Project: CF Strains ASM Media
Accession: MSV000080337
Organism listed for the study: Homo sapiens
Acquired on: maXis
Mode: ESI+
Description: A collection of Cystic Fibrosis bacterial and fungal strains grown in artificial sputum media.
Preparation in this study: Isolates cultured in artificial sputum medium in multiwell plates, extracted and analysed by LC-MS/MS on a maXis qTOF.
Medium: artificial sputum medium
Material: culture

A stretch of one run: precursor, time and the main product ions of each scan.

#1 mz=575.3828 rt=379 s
474.2639|11,313.2755|17,308.0610|12,304.8283|12,302.3207|11,290.2139|13,289.1964|36,288.2315|25,288.1942|100,247.1490|12,222.1432|14,219.1462|12,132.0948|12,84.0447|11

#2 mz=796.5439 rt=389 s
759.2528|75,747.0222|67,746.3268|79,644.1570|72,527.1324|67,429.1401|66,397.3716|100,385.1630|68,365.2197|75,336.1638|75,325.3224|75,244.0958|75,212.1493|72,212.1000|80

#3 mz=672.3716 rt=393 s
617.3138|15,475.2896|13,373.3245|14,340.2913|34,339.2896|100,335.1700|15,323.0143|14,310.9394|14,247.0596|18,229.0477|14,223.1282|16,185.0942|14,162.0755|56,147.0805|14

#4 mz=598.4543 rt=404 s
333.2021|9,331.1863|7,329.3405|12,328.3414|55,327.3366|100,327.0100|7,312.3152|7,311.3124|8,310.3101|35,299.0667|7,292.2037|7,291.1918|14,282.2747|11,256.2644|8

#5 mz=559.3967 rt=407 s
447.3259|8,379.1674|9,379.0625|8,292.1965|34,291.1919|100,291.1479|10,274.2151|9,255.0678|10,228.1623|9,217.8211|8,203.1072|8,201.0895|8,167.1067|10,153.1321|9

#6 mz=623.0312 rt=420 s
623.0275|36,558.0087|25,541.0016|18,540.0068|45,477.9996|18,455.9911|26,413.9822|19,393.9677|26,376.2441|29,331.9548|22,328.3409|54,327.3378|100,319.2201|20,264.2617|19

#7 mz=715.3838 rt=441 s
715.3889|100,577.5149|22,546.2693|12,545.2510|33,527.3228|13,502.7172|10,382.2651|13,381.2584|49,376.1213|12,375.1302|10,357.1128|57,355.1245|10,213.1028|13,184.0713|12

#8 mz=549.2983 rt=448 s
546.4891|9,507.3452|10,487.3133|8,411.2607|9,380.1753|18,379.1689|100,351.1276|7,293.1933|7,255.1280|8,233.1136|14,215.0923|8,189.0780|8,165.1594|7,133.0782|8

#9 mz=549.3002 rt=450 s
428.2553|11,379.2294|12,379.1703|100,295.1436|11,282.1521|11,255.1154|14,233.1127|22,193.0614|11,180.1086|16,158.0964|13,155.8698|11,153.1247|12,123.0878|11,111.0808|13

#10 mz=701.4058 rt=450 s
701.4070|71,555.3389|13,532.2897|5,503.2545|6,410.2952|15,409.2926|21,407.3202|10,406.2597|7,371.2121|6,315.1032|17,184.0734|100,161.9663|5,133.0928|5,127.0407|5

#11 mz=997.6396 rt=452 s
704.4111|6,703.4142|10,702.4097|47,701.4062|100,666.5818|5,660.6263|4,541.1342|4,527.3278|5,503.2425|5,476.3258|4,387.3253|4,317.1237|6,315.2225|4,164.0879|4

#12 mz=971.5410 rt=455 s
388.3092|21,387.3094|63,369.2996|20,293.1219|100,275.1107|42,257.0993|30,239.0912|41,217.1803|35,199.1689|72,189.1483|21,181.1574|22,171.1378|57,153.1263|20,147.0675|20
